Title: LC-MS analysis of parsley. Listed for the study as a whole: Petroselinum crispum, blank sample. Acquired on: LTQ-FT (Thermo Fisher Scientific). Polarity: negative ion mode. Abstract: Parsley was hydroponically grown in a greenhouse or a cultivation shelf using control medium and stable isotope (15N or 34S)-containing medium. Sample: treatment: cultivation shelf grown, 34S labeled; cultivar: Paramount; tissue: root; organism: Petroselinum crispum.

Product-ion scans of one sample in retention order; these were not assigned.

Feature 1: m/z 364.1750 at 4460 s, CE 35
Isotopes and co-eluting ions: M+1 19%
146.1055	179
163.0479	113
174.0956	116
199.1391	96
233.1161	125
253.1736	114
273.2552	190
285.2803	176
311.2704	99
317.3603	380
321.1337	278
322.2079	312
329.2491	999
347.2318	179

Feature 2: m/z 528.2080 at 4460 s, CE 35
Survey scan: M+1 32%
196.1927	269
289.2387	683
332.3170	186
340.2988	199
363.6658	360
372.9604	448
392.1195	281
405.0551	215
438.0484	199
464.7640	418
471.7178	434
483.6520	999
498.3397	314
510.1310	699

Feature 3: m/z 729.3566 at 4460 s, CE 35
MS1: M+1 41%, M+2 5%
262.1614	404
363.9556	999
386.1393	799
515.1279	762
544.9803	550
576.5959	420
608.8890	380
627.1794	726
631.7302	721
645.1795	592
649.5309	650
665.5300	383
675.6431	418
712.4042	505

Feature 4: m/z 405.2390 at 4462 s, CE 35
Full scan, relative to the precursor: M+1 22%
192.1026	66
260.2613	141
286.1952	263
292.1918	50
302.3668	113
312.2723	45
318.2761	229
329.2620	999
341.3293	105
344.2755	60
345.2297	49
359.2237	267
361.2849	586
373.3514	81

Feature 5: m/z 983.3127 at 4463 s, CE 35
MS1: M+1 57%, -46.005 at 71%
673.4058	270
681.2068	534
787.5055	323
808.9015	999
818.1094	421
827.2759	669
844.2616	419
845.4363	924
901.5616	364
914.8123	494
939.3690	500
951.6328	488
965.2258	273
968.3000	226

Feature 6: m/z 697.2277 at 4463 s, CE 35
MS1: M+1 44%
295.2812	87
311.0776	61
323.1045	86
341.1816	94
395.2289	171
489.2263	80
501.2734	999
519.1888	122
521.2833	539
551.2646	112
569.7767	41
653.2482	81
679.1472	45
679.8166	38

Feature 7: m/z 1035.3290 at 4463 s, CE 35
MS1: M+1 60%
519.3724	31
537.3234	58
551.2289	33
679.2803	79
683.3867	32
713.2838	70
727.3357	728
827.3240	30
841.2924	363
859.2883	999

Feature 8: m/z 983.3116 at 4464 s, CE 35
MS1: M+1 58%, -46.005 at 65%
461.9936	715
463.3427	656
562.4871	430
698.2552	651
775.1722	280
844.8899	891
845.5044	653
921.5248	229
936.9592	999
939.4320	416
940.4121	242
951.6310	485
956.2662	387
969.0068	321

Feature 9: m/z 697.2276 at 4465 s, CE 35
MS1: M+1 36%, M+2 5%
297.1637	54
323.2734	69
341.2180	130
351.0482	55
395.2883	155
457.2141	58
489.2688	73
501.1957	999
503.2712	68
519.2187	67
521.2469	726
551.3160	109
653.3012	112
679.3710	98

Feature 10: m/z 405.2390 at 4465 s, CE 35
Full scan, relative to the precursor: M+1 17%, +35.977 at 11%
192.0374	72
217.2596	44
260.2919	178
270.1829	99
286.2365	308
302.3586	68
318.2460	290
319.1938	43
329.3042	999
341.3895	92
359.2746	433
361.3261	713
373.2407	70
387.4320	77

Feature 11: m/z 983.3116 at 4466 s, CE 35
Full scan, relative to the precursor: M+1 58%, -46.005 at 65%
533.2921	320
683.6326	793
741.4811	716
742.5023	690
810.2190	899
815.2267	474
833.3956	550
861.3630	462
921.5485	699
930.7388	415
939.1528	999
940.0750	986
940.7620	489
966.4774	664

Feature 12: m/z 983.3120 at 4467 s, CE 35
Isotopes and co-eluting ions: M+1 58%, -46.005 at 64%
520.5178	365
655.2523	482
662.2316	390
674.6113	494
787.7039	999
800.1343	687
810.6158	664
816.9502	314
838.3081	865
845.6273	363
920.8383	468
933.3557	832
938.7048	442
964.9460	304

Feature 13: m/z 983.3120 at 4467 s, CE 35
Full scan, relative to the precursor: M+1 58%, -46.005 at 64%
308.1055	558
410.3986	414
644.4346	273
741.7642	334
752.2646	420
820.3792	449
841.2786	451
846.4984	574
855.8015	580
914.6345	547
930.5178	317
953.6516	763
965.4775	999
966.4298	435

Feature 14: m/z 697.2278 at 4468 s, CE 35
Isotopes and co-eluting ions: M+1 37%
311.0248	54
323.2218	75
341.2349	99
395.2272	219
457.2870	118
489.2509	56
501.3028	999
503.2574	113
519.2540	92
521.2748	547
537.4003	51
551.3326	86
653.3908	92
679.3923	90

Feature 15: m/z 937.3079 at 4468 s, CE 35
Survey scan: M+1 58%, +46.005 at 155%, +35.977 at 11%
461.1789	41
609.3060	50
625.2856	589
653.1762	62
679.3128	105
773.2662	264
799.2819	218
817.2925	999

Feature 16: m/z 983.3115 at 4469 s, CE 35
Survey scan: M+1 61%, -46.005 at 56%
423.2004	242
473.3408	220
575.1632	484
625.1249	641
630.9280	243
675.4420	249
728.7457	314
731.0814	443
741.8818	840
785.5660	477
846.3546	932
866.4014	270
934.3849	333
966.2301	999

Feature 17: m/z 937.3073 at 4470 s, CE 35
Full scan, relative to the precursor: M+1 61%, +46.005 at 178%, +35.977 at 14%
461.3494	42
487.3506	33
609.3416	47
625.2807	606
639.2906	34
653.2548	58
679.2281	118
745.2448	31
773.2510	299
799.3146	211
817.2054	999

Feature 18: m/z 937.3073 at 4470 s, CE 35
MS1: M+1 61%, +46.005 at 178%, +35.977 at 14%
461.2112	42
487.3235	39
625.3095	576
626.2910	197
653.0997	52
679.2828	125
680.2864	50
745.2670	40
773.2836	296
774.3693	118
799.2862	199
800.3773	78
817.2047	999
818.2218	416

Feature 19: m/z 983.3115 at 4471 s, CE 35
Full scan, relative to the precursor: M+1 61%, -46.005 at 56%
392.1005	208
711.5924	289
712.6263	548
727.4861	377
757.7385	284
821.3096	384
886.6312	206
915.7979	505
921.2303	225
922.5387	236
941.4056	314
954.6731	287
966.5807	199
967.4288	999

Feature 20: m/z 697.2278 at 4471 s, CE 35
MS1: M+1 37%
308.0876	129
323.2632	96
341.2099	230
395.1570	395
396.1899	234
457.2419	170
501.2449	999
502.3218	656
519.1339	96
521.1630	796
522.3345	697
551.2688	144
552.2391	106
653.3654	121

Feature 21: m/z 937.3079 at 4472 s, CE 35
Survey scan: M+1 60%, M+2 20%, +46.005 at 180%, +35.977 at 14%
461.1723	43
487.3189	37
515.2358	34
609.3155	41
611.2574	30
625.2799	590
653.1212	52
679.2409	113
773.2358	288
799.2507	172
817.1799	999

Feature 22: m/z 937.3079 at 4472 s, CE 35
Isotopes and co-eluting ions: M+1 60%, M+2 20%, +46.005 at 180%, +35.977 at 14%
461.2413	34
625.3162	560
626.2830	181
653.1906	57
679.2670	107
680.2355	38
773.2760	260
774.3604	109
799.2202	145
800.2793	66
817.2521	999
818.1989	400

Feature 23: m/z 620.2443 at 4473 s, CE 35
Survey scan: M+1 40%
540.2977	130
558.3941	37
576.2368	999
602.3075	377

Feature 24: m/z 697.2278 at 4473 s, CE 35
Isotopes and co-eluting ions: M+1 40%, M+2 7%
341.3799	59
395.1925	227
396.3627	63
457.4003	94
489.3193	137
501.2287	999
502.2624	321
503.3884	91
519.3263	97
520.6291	71
521.3583	412
522.2175	120
551.2854	67
653.3130	82

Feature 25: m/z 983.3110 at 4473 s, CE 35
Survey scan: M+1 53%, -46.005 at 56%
308.2861	335
671.5461	689
676.4636	968
679.0266	517
761.2214	426
822.3076	594
832.3527	448
847.1707	450
852.3389	538
854.2839	873
887.5964	410
924.6538	504
941.4463	761
966.3223	999

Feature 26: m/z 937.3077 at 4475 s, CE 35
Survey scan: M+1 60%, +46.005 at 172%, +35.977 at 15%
461.2775	35
487.2299	36
609.2383	36
625.2563	592
626.3129	223
653.1882	52
679.2376	110
680.2783	47
773.2690	286
774.3690	114
799.2955	166
800.3226	74
817.1819	999
818.2447	433

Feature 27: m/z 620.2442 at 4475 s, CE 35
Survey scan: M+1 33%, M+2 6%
540.3648	143
558.2546	41
575.7672	122
576.3835	999
602.2969	440

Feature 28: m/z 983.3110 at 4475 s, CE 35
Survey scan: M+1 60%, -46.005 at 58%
579.4653	403
669.3428	299
699.5701	331
711.9015	313
712.6744	362
776.2482	264
809.2230	373
822.7036	878
866.3931	399
940.3832	999
941.2205	350
949.6072	391
953.0677	380
956.8928	253

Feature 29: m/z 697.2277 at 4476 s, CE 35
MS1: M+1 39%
340.2233	110
341.3129	99
395.2466	224
396.2642	55
457.2560	119
489.3452	123
501.1908	999
502.2279	405
519.3474	104
520.3596	71
521.3004	449
522.3367	263
551.2851	76
653.4015	113

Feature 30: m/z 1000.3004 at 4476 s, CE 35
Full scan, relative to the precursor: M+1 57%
936.6760	34
937.3162	999

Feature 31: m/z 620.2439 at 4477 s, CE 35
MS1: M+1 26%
540.2968	159
558.3459	40
575.7276	108
576.3875	999
602.2918	451

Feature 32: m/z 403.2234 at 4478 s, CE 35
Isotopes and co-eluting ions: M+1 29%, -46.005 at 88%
275.1961	61
307.0779	31
316.0170	33
339.3089	335
357.2495	999
359.2724	171
374.8912	49
385.1756	181
387.8408	72

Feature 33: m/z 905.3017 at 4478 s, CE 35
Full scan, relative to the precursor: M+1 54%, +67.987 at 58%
353.1534	61
515.2590	36
711.4332	31
874.7490	31
875.3884	510
887.2206	999

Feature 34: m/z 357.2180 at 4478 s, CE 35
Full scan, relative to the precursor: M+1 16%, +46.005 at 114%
186.0449	85
187.1763	54
188.1194	933
205.0982	135
231.0844	63
286.3242	85
296.3193	96
298.2773	135
312.3245	90
314.2591	235
323.3112	54
339.2600	975
340.2645	999
341.3496	70

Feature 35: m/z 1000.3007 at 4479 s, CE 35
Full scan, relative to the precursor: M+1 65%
910.0389	35
937.3588	999
956.1340	38
982.3595	43

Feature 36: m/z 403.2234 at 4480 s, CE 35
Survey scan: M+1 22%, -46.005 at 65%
339.3914	298
357.3699	999
359.2666	163
385.3953	119

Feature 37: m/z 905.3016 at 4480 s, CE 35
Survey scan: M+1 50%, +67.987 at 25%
353.2037	51
515.3004	58
875.2520	442
887.2696	999

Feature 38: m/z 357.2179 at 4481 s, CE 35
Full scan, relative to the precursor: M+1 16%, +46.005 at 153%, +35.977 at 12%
160.0503	64
186.0916	45
187.0256	35
188.1066	697
205.0186	90
231.1312	73
296.3049	85
312.2900	110
314.3490	204
322.3070	45
323.4031	35
339.2326	801
340.2524	999
341.3291	54

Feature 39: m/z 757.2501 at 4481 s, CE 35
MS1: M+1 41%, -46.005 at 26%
296.1379	100
382.9390	73
395.2090	148
401.2195	172
408.8914	107
487.2673	190
531.2366	918
549.1953	444
563.0939	121
567.4650	63
581.3342	999
665.2682	66
695.1905	93
739.4380	202

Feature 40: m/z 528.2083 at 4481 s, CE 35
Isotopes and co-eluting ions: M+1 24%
175.0021	999
189.2332	94
245.9823	81
251.1503	82
326.1469	92
329.3116	185
348.0643	136
374.1890	138
393.1279	210
428.4351	128
434.3972	177
452.3483	107
456.1353	104
510.4622	381

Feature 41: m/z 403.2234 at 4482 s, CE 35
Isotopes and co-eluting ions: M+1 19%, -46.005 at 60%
339.3078	162
357.1987	999
358.7430	49
359.4309	68
385.3504	57

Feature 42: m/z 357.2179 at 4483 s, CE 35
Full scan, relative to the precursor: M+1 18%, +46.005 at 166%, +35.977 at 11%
160.1010	65
185.9586	79
188.0269	953
205.1358	95
230.9847	72
286.3576	49
296.2518	81
298.0928	150
312.3618	162
314.3497	315
322.3417	63
339.2473	878
340.2358	999
341.2608	56

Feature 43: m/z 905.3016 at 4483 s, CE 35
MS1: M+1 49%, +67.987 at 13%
353.1833	60
515.3533	42
875.3661	579
886.7812	104
887.4074	999

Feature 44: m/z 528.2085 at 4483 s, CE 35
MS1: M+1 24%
174.8332	999
179.1322	85
375.3398	300
407.1332	130
408.3817	125
457.4608	129
465.5242	159
482.8349	155
492.3124	341
496.2684	170
506.2071	393
509.6620	509
510.3688	534
511.5248	159

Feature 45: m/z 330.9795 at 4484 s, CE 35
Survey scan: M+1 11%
178.0069	159
181.0317	88
185.1855	53
234.8715	54
285.1251	243
312.2426	171
313.2672	999
314.6978	57

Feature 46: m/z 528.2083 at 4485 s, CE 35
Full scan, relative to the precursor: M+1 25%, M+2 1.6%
174.9785	999
329.2827	145
379.0747	121
387.3684	133
415.1725	202
422.4594	188
432.1855	225
441.2945	210
482.4792	178
484.5132	132
492.3403	127
496.3682	115
510.3155	163
511.0833	125

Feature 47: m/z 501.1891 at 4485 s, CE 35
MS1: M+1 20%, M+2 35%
174.9704	999
283.2956	32
289.2048	237
299.2002	41
301.2798	34
317.2147	36
329.2401	93
373.0992	51

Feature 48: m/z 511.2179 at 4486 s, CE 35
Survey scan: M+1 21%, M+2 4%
233.2740	292
253.1268	124
263.0938	222
297.0391	141
352.3221	223
437.7258	180
442.8610	588
448.2130	206
465.0281	812
467.3775	167
473.1216	690
475.2728	276
493.3367	999
497.2803	219

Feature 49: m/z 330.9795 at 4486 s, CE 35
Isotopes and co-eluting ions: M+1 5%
178.1119	258
180.9010	207
204.0509	68
234.9368	104
269.1086	35
285.0805	353
291.1032	47
310.7807	38
312.2833	265
313.3195	999
314.3573	59

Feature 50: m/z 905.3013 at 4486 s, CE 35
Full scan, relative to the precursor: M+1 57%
875.3104	174
876.3891	408
887.2543	319
888.3475	999

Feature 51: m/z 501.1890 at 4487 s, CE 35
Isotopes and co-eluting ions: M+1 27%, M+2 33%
174.9409	999
285.2190	36
289.2517	231
299.3100	39
329.3261	148
373.2099	48
432.9408	40

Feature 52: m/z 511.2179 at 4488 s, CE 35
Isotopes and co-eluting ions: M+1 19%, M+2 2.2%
225.0145	205
263.3134	358
339.6775	238
349.2225	194
373.0778	304
423.4527	187
428.0906	194
442.6899	244
448.1431	510
449.3092	199
465.0799	927
467.0392	999
478.4242	335
493.5060	238

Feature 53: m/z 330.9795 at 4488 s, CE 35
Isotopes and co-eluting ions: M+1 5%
178.0464	309
179.0299	31
180.9798	114
235.0445	45
285.1695	120
286.1404	36
288.3177	32
312.1944	92
313.3691	999

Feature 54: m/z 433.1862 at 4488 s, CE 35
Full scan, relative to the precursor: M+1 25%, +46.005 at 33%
157.0766	73
221.1609	62
284.9826	76
289.2996	102
313.3879	79
357.3766	375
371.3253	112
373.3608	178
374.3611	62
387.2466	178
389.2611	999
405.1194	56
415.3828	318
418.2846	182

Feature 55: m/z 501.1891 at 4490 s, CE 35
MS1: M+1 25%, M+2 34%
174.9458	999
289.2760	218
299.3461	48
317.3312	32
329.3170	108

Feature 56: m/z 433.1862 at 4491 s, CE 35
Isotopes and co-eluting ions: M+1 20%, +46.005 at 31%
158.9744	50
217.0525	38
302.1065	50
306.1978	76
329.2897	71
346.0304	61
357.3472	533
371.2338	125
373.1622	54
374.2642	51
389.2763	999
415.3085	76
418.1963	171
419.2238	42

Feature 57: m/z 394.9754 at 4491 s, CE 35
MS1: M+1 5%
331.0069	999

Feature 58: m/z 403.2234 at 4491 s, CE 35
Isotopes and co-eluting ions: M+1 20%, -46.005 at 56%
264.3069	70
309.0132	62
340.2229	98
344.2717	42
358.2322	999
372.4514	61
386.4186	88

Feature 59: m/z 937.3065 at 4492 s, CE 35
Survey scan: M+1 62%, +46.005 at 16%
487.2100	41
515.2918	31
609.2138	40
625.2325	693
635.3521	33
639.2957	44
653.0658	57
679.2292	161
773.2357	343
798.6666	73
799.3226	696
817.1879	999

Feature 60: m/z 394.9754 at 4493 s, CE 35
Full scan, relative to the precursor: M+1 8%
331.0455	999

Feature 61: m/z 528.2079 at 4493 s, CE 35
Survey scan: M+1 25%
175.0851	999
234.7652	198
266.2422	132
290.2903	207
330.4055	186
411.4255	162
434.1421	163
483.3775	282
485.4692	287
493.4327	242
497.1624	259
511.2250	411
512.1397	144
515.2200	122

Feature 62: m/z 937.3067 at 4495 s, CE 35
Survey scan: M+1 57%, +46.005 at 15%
461.1235	33
609.2258	63
625.2576	546
653.1663	59
679.3595	98
745.3329	31
773.2290	317
798.7077	74
799.3641	483
817.1689	999

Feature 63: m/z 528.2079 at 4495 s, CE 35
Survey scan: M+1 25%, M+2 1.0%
175.0307	999
296.9380	284
326.1559	340
330.3077	402
373.8876	223
433.7110	243
439.0336	320
441.1152	338
464.4998	344
483.3779	456
484.7996	208
494.0165	250
510.8339	324
520.0602	283

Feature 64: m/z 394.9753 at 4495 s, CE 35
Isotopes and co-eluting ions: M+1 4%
331.0921	999

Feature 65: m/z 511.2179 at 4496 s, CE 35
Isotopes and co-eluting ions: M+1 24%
236.1566	119
318.0968	37
335.0191	53
363.4002	343
415.8625	63
424.2751	273
445.3727	232
466.0532	535
476.2584	475
494.3954	999
495.2285	475
497.4171	167
498.4734	267
503.0297	115

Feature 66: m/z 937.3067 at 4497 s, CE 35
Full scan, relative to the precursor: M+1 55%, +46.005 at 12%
487.1701	35
609.3015	43
611.3491	30
625.3599	556
639.4072	30
653.1246	47
679.2598	103
745.4368	41
773.2266	293
799.3546	436
817.2753	999

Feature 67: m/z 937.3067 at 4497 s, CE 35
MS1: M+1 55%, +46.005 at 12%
461.2739	40
625.2672	639
626.3215	375
653.1567	84
654.3062	36
679.2424	108
680.2086	72
745.3597	32
773.2270	279
774.2486	169
799.2955	370
800.3029	131
817.2367	999
818.2274	600

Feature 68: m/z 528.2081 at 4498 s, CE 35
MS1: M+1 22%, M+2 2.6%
174.9701	999
176.0747	270
217.0329	137
329.2791	139
361.3082	175
374.1734	210
416.4086	254
443.0560	151
483.3873	152
485.4254	325
493.0141	156
496.8223	127
505.8984	130
511.2563	300

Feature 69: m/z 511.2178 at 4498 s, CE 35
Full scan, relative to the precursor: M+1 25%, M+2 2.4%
224.0960	368
318.3318	330
325.9709	716
365.3681	376
428.0911	280
439.4884	374
449.2007	305
452.3970	770
467.3063	626
475.8345	747
476.4355	381
490.0768	753
490.8090	999
494.4246	741

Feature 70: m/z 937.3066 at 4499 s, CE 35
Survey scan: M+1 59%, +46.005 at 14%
461.2145	46
487.2596	48
625.2844	647
626.2757	289
639.2048	50
653.2697	41
679.2296	119
680.3262	40
773.2256	282
774.4157	123
799.3177	591
800.2609	114
817.2156	999
818.3178	493

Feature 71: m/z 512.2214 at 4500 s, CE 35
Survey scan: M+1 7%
216.0107	299
281.1669	208
291.0316	361
341.6530	498
404.0903	351
440.2915	470
452.2589	335
458.0629	213
466.7435	999
468.1789	891
476.0403	803
492.9919	231
495.4859	857
498.5720	536

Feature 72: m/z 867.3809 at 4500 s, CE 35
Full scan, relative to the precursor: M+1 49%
312.3088	470
357.2061	424
413.2709	658
550.4491	338
565.5506	850
603.4111	999
609.0757	507
739.1751	605
767.7517	615
774.3563	354
775.7004	674
793.2744	758
823.6239	436
849.0323	422

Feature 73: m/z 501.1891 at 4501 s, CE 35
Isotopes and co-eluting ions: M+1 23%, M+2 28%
174.9608	999
175.9978	110
177.0038	43
289.2524	206
290.2488	61
299.3066	56
329.2676	101
330.3170	33
407.1200	33
433.4816	31
471.0775	31

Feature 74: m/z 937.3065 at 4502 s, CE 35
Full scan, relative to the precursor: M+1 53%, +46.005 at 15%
625.2104	616
626.3205	453
639.3572	47
653.2496	66
654.2617	70
679.4670	155
680.3475	82
773.2449	335
774.4252	281
799.2956	327
800.2455	264
817.2031	778
818.3209	999
906.0859	44

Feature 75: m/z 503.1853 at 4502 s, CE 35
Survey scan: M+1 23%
174.9388	999
176.0311	114
176.9893	40
289.2208	150
290.2282	58
329.2836	90
330.2245	52
373.1339	32

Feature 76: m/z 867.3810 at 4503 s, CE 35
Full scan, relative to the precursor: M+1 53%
267.1418	348
387.1186	214
457.2437	207
502.3551	637
515.5031	250
536.6122	344
545.3342	999
650.5961	413
687.1133	257
743.5311	229
831.5513	811
844.5366	236
848.5788	389
849.6500	209

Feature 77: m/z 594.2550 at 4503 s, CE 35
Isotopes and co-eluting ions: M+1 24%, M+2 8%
175.0842	323
278.9153	174
299.2145	151
300.3182	189
329.3033	282
336.9457	251
372.4118	330
406.0800	276
517.9899	165
549.5624	221
550.4141	999
561.8804	593
567.3257	216
573.0032	215

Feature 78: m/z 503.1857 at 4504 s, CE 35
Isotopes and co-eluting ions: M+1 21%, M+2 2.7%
174.9617	999
176.0210	115
289.2197	212
290.2673	74
299.3181	39
329.1942	72
330.2431	30
372.6946	31

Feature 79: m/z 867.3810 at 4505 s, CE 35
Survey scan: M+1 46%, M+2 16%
339.2875	680
401.3157	549
444.5167	697
526.2802	531
583.1691	916
703.6700	444
704.5573	999
745.3657	690
748.0395	511
790.2680	996
799.4416	728
820.6290	774
823.1741	844
849.2216	619

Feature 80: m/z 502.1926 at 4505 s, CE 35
174.9609	999
176.0094	120
289.2162	204
290.2725	107
329.1939	102
330.3476	48
367.2188	32
373.1252	43
374.0480	35
432.6565	30

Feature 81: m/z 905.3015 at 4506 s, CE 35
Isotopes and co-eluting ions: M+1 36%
875.3940	387
887.2734	999

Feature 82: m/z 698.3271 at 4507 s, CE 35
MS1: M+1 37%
254.0441	53
272.1068	56
308.1564	999
680.2813	80

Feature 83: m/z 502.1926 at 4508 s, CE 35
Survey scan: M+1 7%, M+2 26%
174.9561	999
175.9846	92
289.2703	155
290.3227	50
298.9402	30
329.2419	93
330.1890	39
367.2939	30
372.8068	32
432.9507	33

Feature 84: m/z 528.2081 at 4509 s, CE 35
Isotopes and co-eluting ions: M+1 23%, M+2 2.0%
174.9406	999
244.0641	53
267.2086	57
274.9844	40
331.1637	73
335.1719	57
373.1240	158
387.4717	46
404.9471	44
406.3149	56
496.1818	281
510.1282	151

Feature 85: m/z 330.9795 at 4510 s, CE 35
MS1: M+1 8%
118.9603	73
175.9070	47
178.1135	167
180.8852	634
215.1755	104
234.9449	91
243.7773	37
275.2910	42
285.1458	102
286.3453	60
287.3013	119
302.3431	68
312.2827	130
313.2920	999

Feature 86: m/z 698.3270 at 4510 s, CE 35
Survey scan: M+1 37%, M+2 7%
254.0320	104
272.1775	79
290.1924	55
308.1085	999
680.2579	31

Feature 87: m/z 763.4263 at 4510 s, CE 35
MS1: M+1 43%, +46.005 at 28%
569.5168	999
613.4203	713

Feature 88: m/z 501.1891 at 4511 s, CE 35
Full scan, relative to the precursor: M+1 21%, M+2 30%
174.9637	999
176.0518	106
289.2602	199
290.1748	55
299.2276	34
317.0927	31
329.1799	85
330.2778	52
432.9651	58

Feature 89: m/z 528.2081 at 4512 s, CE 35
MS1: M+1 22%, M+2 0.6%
174.9279	999
297.3013	61
329.3700	55
361.1381	42
371.3174	71
389.1868	42
396.2783	94
432.8502	179
433.7251	46
466.1383	70
492.2888	54
509.7529	89
510.4413	84
513.2189	85

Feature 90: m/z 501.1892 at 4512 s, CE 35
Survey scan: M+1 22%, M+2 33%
174.9717	999
289.2791	241
299.2682	66
317.2806	36
329.2422	107
373.1483	53

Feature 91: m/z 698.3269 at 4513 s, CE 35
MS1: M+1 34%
254.0597	123
272.1885	86
290.1844	36
308.1132	999
680.3023	33
